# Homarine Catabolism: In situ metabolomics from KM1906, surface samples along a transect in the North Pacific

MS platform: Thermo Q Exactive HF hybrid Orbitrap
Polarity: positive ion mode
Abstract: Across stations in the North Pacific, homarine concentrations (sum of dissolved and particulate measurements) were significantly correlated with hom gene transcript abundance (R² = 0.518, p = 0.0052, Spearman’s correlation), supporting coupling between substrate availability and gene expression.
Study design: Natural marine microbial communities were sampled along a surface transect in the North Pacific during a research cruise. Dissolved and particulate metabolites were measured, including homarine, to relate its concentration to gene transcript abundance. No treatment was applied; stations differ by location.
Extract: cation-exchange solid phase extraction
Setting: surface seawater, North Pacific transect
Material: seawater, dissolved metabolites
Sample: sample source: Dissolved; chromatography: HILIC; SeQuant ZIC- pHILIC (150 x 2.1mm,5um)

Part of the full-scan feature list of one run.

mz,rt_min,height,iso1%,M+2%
128.144,6.77,1.6e4,-,-
153.066,6.79,9.6e4,-,-
269.057,6.79,6.6e4,-,-
250.086,6.79,5.6e4,-,-
248.164,6.79,2.8e4,-,-
214.984,6.79,2.0e4,-,-
95.019,6.79,1.9e4,-,-
242.045,6.80,7.6e4,-,-
468.973,6.80,3.7e4,-,-
160.097,6.80,2.5e4,-,-
446.991,6.80,2.4e4,-,-
101.060,6.80,1.9e4,-,-
212.165,6.80,1.6e4,-,-
316.188,6.80,1.6e4,-,-
128.107,6.82,2.3e4,-,-
492.049,6.82,2.1e4,-,-
601.898,6.82,1.9e4,-,-
261.955,6.82,1.8e4,-,-
145.016,6.82,1.7e4,-,-
121.040,6.83,6.7e4,-,-
179.045,6.83,4.9e4,-,-
214.050,6.83,4.2e4,-,-
114.055,6.83,3.7e4,-,-
399.109,6.83,3.3e4,-,-
154.086,6.83,3.1e4,-,-
192.102,6.83,2.6e4,-,-
185.117,6.83,1.9e4,-,-
183.102,6.83,1.8e4,-,-
251.985,6.83,1.6e4,-,-
152.071,6.85,9.0e4,-,-
132.066,6.85,3.1e4,-,-
223.084,6.85,2.8e4,-,-
239.095,6.85,2.0e4,-,-
63.064,6.85,1.9e4,-,-
126.092,6.85,1.8e4,-,-
523.920,6.85,1.6e4,-,-
109.065,6.85,1.6e4,-,-
162.113,6.87,5.0e4,-,-
285.973,6.87,3.7e4,-,-
457.069,6.87,3.6e4,-,-
231.134,6.87,2.7e4,-,-
77.080,6.87,2.0e4,-,-
142.004,6.87,1.8e4,-,-
125.096,6.87,1.7e4,-,-
128.071,6.87,1.6e4,-,-
180.066,6.90,2.9e4,-,-
182.045,6.90,2.0e4,-,-
162.076,6.90,1.8e4,-,-
122.072,6.90,1.6e4,-,-
98.090,6.91,2.3e4,-,-
218.045,6.91,2.0e4,-,-
244.118,6.91,2.0e4,-,-
118.052,6.93,5.4e4,-,-
147.081,6.93,3.0e4,-,-
242.223,6.93,2.4e4,-,-
199.127,6.95,4.6e4,-,-
226.108,6.95,1.8e4,-,-
228.123,6.96,1.8e4,-,-
268.155,6.96,1.8e4,-,-
157.097,6.98,2.8e4,-,-
123.041,6.98,2.2e4,-,-
73.077,6.99,6.4e4,-,-
138.055,6.99,5.6e4,-,-
112.087,6.99,4.0e4,-,-
110.072,6.99,3.3e4,-,-
270.076,6.99,2.6e4,-,-
233.056,6.99,2.3e4,-,-
180.029,6.99,2.3e4,-,-
231.134,6.99,2.2e4,-,-
170.118,6.99,2.0e4,-,-
165.066,6.99,1.9e4,-,-
234.954,6.99,1.8e4,-,-
145.097,6.99,1.7e4,-,-
206.045,6.99,1.7e4,-,-
127.073,7.01,9.5e4,-,-
226.211,7.01,2.0e4,-,-
241.963,7.01,2.0e4,-,-
99.038,7.01,2.0e4,-,-
371.327,7.01,1.9e4,-,-
149.117,7.01,1.7e4,-,-
128.144,7.01,1.7e4,-,-
213.094,7.01,1.6e4,-,-
178.050,7.02,1.2e5,-,-
211.108,7.02,3.4e4,-,-
151.112,7.02,1.8e4,-,-
128.071,7.02,1.8e4,-,-
117.066,7.02,1.6e4,-,-
304.248,7.02,1.5e4,-,-
118.052,7.04,8.1e4,-,-
258.040,7.04,5.8e4,-,-
86.097,7.04,3.5e4,-,-
216.123,7.04,2.4e4,-,-
155.107,7.04,2.3e4,-,-
126.066,7.04,2.0e4,-,-
155.082,7.04,1.7e4,-,-
101.071,7.05,3.5e4,-,-
198.149,7.05,2.4e4,-,-
208.935,7.05,2.4e4,-,-
382.130,7.05,2.2e4,-,-
170.154,7.05,2.1e4,-,-
122.060,7.05,1.7e4,-,-
106.087,7.07,1.2e5,-,-
204.066,7.07,7.6e4,-,-
98.090,7.07,3.2e4,-,-
239.966,7.07,2.6e4,-,-
256.060,7.07,2.0e4,-,-
174.113,7.07,1.9e4,-,-
97.051,7.07,1.5e4,-,-
112.051,7.08,9.0e4,-,-
233.090,7.08,7.9e4,-,-
168.066,7.08,5.4e4,-,-
186.953,7.08,3.5e4,-,-
158.081,7.08,2.8e4,-,-
209.013,7.08,2.8e4,-,-
186.055,7.08,2.2e4,-,-
257.056,7.08,1.9e4,-,-
202.108,7.08,1.7e4,-,-
148.087,7.08,1.6e4,-,-
116.052,7.10,9.0e4,-,-
322.910,7.10,2.6e4,-,-
438.379,7.10,2.1e4,-,-
208.181,7.10,2.1e4,-,-
71.050,7.10,1.6e4,-,-
213.160,7.10,1.6e4,-,-
177.066,7.11,5.5e4,-,-
126.075,7.11,2.6e4,-,-
193.061,7.11,2.0e4,-,-
262.144,7.13,2.3e4,-,-
193.095,7.15,4.6e4,-,-
162.985,7.15,2.6e4,-,-
109.076,7.15,2.3e4,-,-
244.118,7.15,2.1e4,-,-
153.091,7.15,1.9e4,-,-
181.645,7.16,3.6e4,-,-
88.051,7.16,3.5e4,-,-
536.166,7.16,3.3e4,-,-
180.381,7.16,2.6e4,-,-
200.968,7.16,2.6e4,-,-
66.035,7.16,2.4e4,-,-
99.025,7.16,1.9e4,-,-
108.081,7.18,3.1e4,-,-
101.060,7.18,2.3e4,-,-
125.082,7.18,2.3e4,-,-
105.034,7.18,2.0e4,-,-
166.050,7.19,6.1e4,-,-
125.091,7.19,5.5e4,-,-
150.027,7.19,3.5e4,-,-
478.865,7.19,3.1e4,-,-
244.061,7.21,4.4e4,-,-
336.326,7.22,5.2e4,-,-
195.040,7.22,3.9e4,-,-
256.166,7.22,3.6e4,-,-
290.269,7.24,5.6e4,-,-
127.050,7.24,4.6e4,-,-
295.080,7.24,4.2e4,-,-
97.992,7.25,5.6e4,-,-
356.881,7.25,4.7e4,-,-
257.153,7.25,4.3e4,-,-
95.086,7.25,3.9e4,-,-
60.058,7.25,3.9e4,-,-
75.094,7.25,3.5e4,-,-
229.072,7.25,3.3e4,-,-
195.088,7.25,3.0e4,-,-
118.420,7.27,6.9e4,-,-
256.264,7.27,6.7e4,-,-
240.142,7.27,6.1e4,-,-
396.917,7.27,5.9e4,-,-
250.051,7.27,5.2e4,-,-
474.894,7.27,5.0e4,-,-
148.097,7.28,6.5e4,-,-
136.051,7.28,6.0e4,-,-
93.022,7.28,5.3e4,-,-
88.113,7.30,1.1e5,-,-
278.903,7.30,8.2e4,-,-
206.140,7.30,4.7e4,-,-
119.992,7.31,1.2e5,-,-
227.289,7.31,6.0e4,-,-
235.081,7.31,5.0e4,-,-
226.180,7.33,7.3e4,-,-
91.042,7.33,6.1e4,-,-
105.045,7.33,5.0e4,-,-
146.980,7.36,1.1e5,-,-
60.045,7.36,8.5e4,-,-
165.988,7.37,7.9e4,-,-
112.062,7.37,7.0e4,-,-
166.050,7.37,6.3e4,-,-
343.296,7.37,5.2e4,-,-
100.937,7.39,1.0e5,-,-
279.159,7.39,8.4e4,-,-
216.096,7.39,5.6e4,-,-
215.088,7.40,7.6e4,-,-
190.061,7.40,7.1e4,-,-
191.053,7.43,9.5e4,-,-
312.041,7.43,7.1e4,-,-
172.116,7.45,1.0e5,-,-
261.121,7.46,8.4e4,-,-
136.022,7.46,8.0e4,-,-
235.165,7.48,1.3e5,-,-
123.103,7.48,1.1e5,-,-
227.288,7.48,1.1e5,-,-
273.127,7.48,5.8e4,-,-
227.284,7.49,8.8e4,-,-
141.139,7.49,6.7e4,-,-
399.109,7.51,6.7e4,-,-
274.274,7.51,6.3e4,-,-
294.952,7.53,8.5e4,-,-
242.045,7.54,9.9e4,-,-
241.155,7.54,6.4e4,-,-
356.881,7.54,5.5e4,-,-
85.077,7.54,5.5e4,-,-
216.066,7.54,5.0e4,-,-
111.044,7.56,1.0e5,-,-
414.951,7.57,6.6e4,-,-
158.165,7.57,6.3e4,-,-
94.066,7.59,9.1e4,-,-
91.030,7.60,6.2e4,-,-
220.133,7.62,6.2e4,-,-
227.288,7.62,5.5e4,-,-
190.061,7.62,4.3e4,-,-
240.143,7.63,7.2e4,-,-
241.060,7.63,5.6e4,-,-
159.149,7.63,5.5e4,-,-
290.269,7.63,4.3e4,-,-
73.077,7.65,6.1e4,-,-
139.988,7.65,5.5e4,-,-
204.123,7.65,4.8e4,-,-
138.066,7.65,3.9e4,-,-
156.991,7.66,4.1e4,-,-
100.051,7.66,3.6e4,-,-
141.034,7.66,3.4e4,-,-
210.197,7.68,4.4e4,-,-
343.296,7.68,4.2e4,-,-
125.091,7.68,3.7e4,-,-
357.099,7.68,2.4e4,-,-
103.087,7.69,5.9e4,-,-
67.042,7.69,3.3e4,-,-
93.041,7.71,3.7e4,-,-
445.165,7.71,2.0e4,-,-
178.086,7.72,9.6e4,-,-
166.098,7.72,7.8e4,-,-
193.002,7.72,4.4e4,-,-
140.126,7.72,3.1e4,-,-
113.035,7.72,3.1e4,-,-
320.056,7.72,2.7e4,-,-
98.061,7.72,2.0e4,-,-
128.071,7.74,1.2e5,-,-
125.108,7.74,5.7e4,-,-
118.420,7.74,3.4e4,-,-
151.097,7.74,2.6e4,-,-
143.107,7.74,2.5e4,-,-
230.056,7.74,2.5e4,-,-
112.112,7.74,1.8e4,-,-
146.081,7.75,1.2e5,-,-
167.045,7.75,4.2e4,-,-
94.029,7.75,3.1e4,-,-
172.097,7.75,2.8e4,-,-
182.048,7.75,2.2e4,-,-
304.248,7.75,1.9e4,-,-
160.181,7.75,1.6e4,-,-
240.919,7.77,2.4e4,-,-
243.207,7.77,1.7e4,-,-
251.985,7.77,1.7e4,-,-
336.326,7.79,3.9e4,-,-
107.967,7.79,3.1e4,-,-
158.118,7.79,2.6e4,-,-
315.301,7.79,2.5e4,-,-
186.028,7.79,2.4e4,-,-
98.090,7.79,2.0e4,-,-
183.149,7.79,1.6e4,-,-
313.176,7.79,1.6e4,-,-
356.280,7.79,1.6e4,-,-
92.132,7.79,1.5e4,-,-
295.058,7.80,1.9e4,-,-
115.076,7.80,1.8e4,-,-
132.066,7.80,1.6e4,-,-
127.050,7.82,1.2e5,-,-
109.040,7.82,4.6e4,-,-
244.061,7.82,2.8e4,-,-
71.050,7.82,2.2e4,-,-
180.102,7.82,1.7e4,-,-
183.965,7.82,1.7e4,-,-
123.056,7.83,8.1e4,-,-
138.137,7.83,5.2e4,-,-
93.138,7.83,5.2e4,-,-
141.034,7.83,3.4e4,-,-
416.847,7.83,2.5e4,-,-
168.946,7.83,2.4e4,-,-
200.968,7.83,1.7e4,-,-
133.105,7.83,1.6e4,-,-
102.067,7.83,1.6e4,-,-
188.128,7.85,2.3e4,-,-
185.165,7.85,1.7e4,-,-
122.071,7.85,1.6e4,-,-
141.038,7.86,9.1e4,-,-
230.098,7.88,2.1e4,-,-
192.093,7.88,1.8e4,-,-
78.956,7.89,1.9e4,-,-
200.128,7.89,1.7e4,-,-
258.040,7.89,1.7e4,-,-
170.154,7.89,1.6e4,-,-
284.295,7.89,1.5e4,-,-
93.045,7.91,3.7e4,-,-
177.066,7.91,2.7e4,-,-
84.058,7.91,2.5e4,-,-
316.189,7.91,2.4e4,-,-
109.076,7.91,2.1e4,-,-
288.290,7.91,2.1e4,-,-
115.047,7.91,2.0e4,-,-
202.108,7.91,1.8e4,-,-
140.082,7.91,1.7e4,-,-
168.158,7.91,1.6e4,-,-
216.066,7.93,7.1e4,-,-
152.071,7.93,4.5e4,-,-
95.019,7.93,2.1e4,-,-
68.050,7.93,1.8e4,-,-
166.975,7.93,1.7e4,-,-
114.055,7.93,1.7e4,-,-
212.074,7.94,7.0e4,-,-
200.071,7.94,6.9e4,-,-
69.045,7.94,3.6e4,-,-
148.112,7.94,2.8e4,-,-
120.056,7.94,2.8e4,-,-
73.085,7.94,2.7e4,-,-
430.025,7.94,1.7e4,-,-
188.027,7.94,1.6e4,-,-
114.067,7.94,1.6e4,-,-
147.066,7.94,1.6e4,-,-
217.061,7.96,6.2e4,-,-
96.056,7.96,4.1e4,-,-
188.032,7.96,2.2e4,-,-
144.081,7.96,1.7e4,-,-
101.080,7.96,1.5e4,-,-
85.051,7.97,3.1e4,-,-
107.061,7.97,2.7e4,-,-
162.113,7.97,1.9e4,-,-
113.045,7.97,1.9e4,-,-
97.051,7.97,1.7e4,-,-
105.070,7.97,1.7e4,-,-
137.057,7.97,1.7e4,-,-
185.117,7.97,1.6e4,-,-
286.117,7.99,2.1e4,-,-
180.066,8.00,3.2e4,-,-
206.056,8.00,2.0e4,-,-
86.036,8.00,1.6e4,-,-
120.081,8.00,1.6e4,-,-
233.056,8.02,3.1e4,-,-
258.076,8.02,3.1e4,-,-
234.918,8.02,1.8e4,-,-
116.127,8.03,2.6e4,-,-
98.091,8.03,2.4e4,-,-
160.023,8.03,2.3e4,-,-
80.949,8.03,2.1e4,-,-
136.062,8.03,1.6e4,-,-
71.069,8.03,1.6e4,-,-
314.147,8.05,1.8e4,-,-
249.185,8.07,2.0e4,-,-
106.066,8.07,1.9e4,-,-
70.041,8.07,1.8e4,-,-
113.046,8.08,1.6e4,-,-
357.880,8.08,1.6e4,-,-
335.978,8.10,3.4e4,-,-
160.097,8.10,2.2e4,-,-
158.137,8.10,1.6e4,-,-
218.045,8.11,2.8e4,-,-
194.997,8.11,1.7e4,-,-
243.055,8.11,1.6e4,-,-
680.481,8.11,1.6e4,-,-
148.039,8.13,2.7e4,-,-
165.139,8.13,1.8e4,-,-
155.118,8.13,1.8e4,-,-
131.045,8.13,1.6e4,-,-
73.040,8.14,1.9e4,-,-
159.077,8.16,2.5e4,-,-
107.086,8.16,2.1e4,-,-
266.100,8.16,1.6e4,-,-
142.050,8.17,1.7e4,-,-
255.076,8.17,1.7e4,-,-
228.123,8.17,1.7e4,-,-
156.138,8.19,3.6e4,-,-
420.332,8.19,2.3e4,-,-
396.395,8.19,1.9e4,-,-
199.054,8.19,1.8e4,-,-
556.843,8.19,1.8e4,-,-
164.054,8.21,7.4e4,-,-
97.017,8.21,4.4e4,-,-
207.040,8.21,4.0e4,-,-
174.994,8.21,1.7e4,-,-
122.072,8.21,1.5e4,-,-
207.049,8.22,3.2e4,-,-
105.045,8.22,3.1e4,-,-
283.072,8.22,2.7e4,-,-
117.066,8.22,2.3e4,-,-
198.128,8.22,2.2e4,-,-
186.185,8.22,2.0e4,-,-
134.081,8.24,4.3e4,-,-
110.060,8.24,2.0e4,-,-
284.295,8.24,1.7e4,-,-
170.118,8.24,1.6e4,-,-
164.046,8.25,1.1e5,-,-
60.058,8.25,3.8e4,-,-
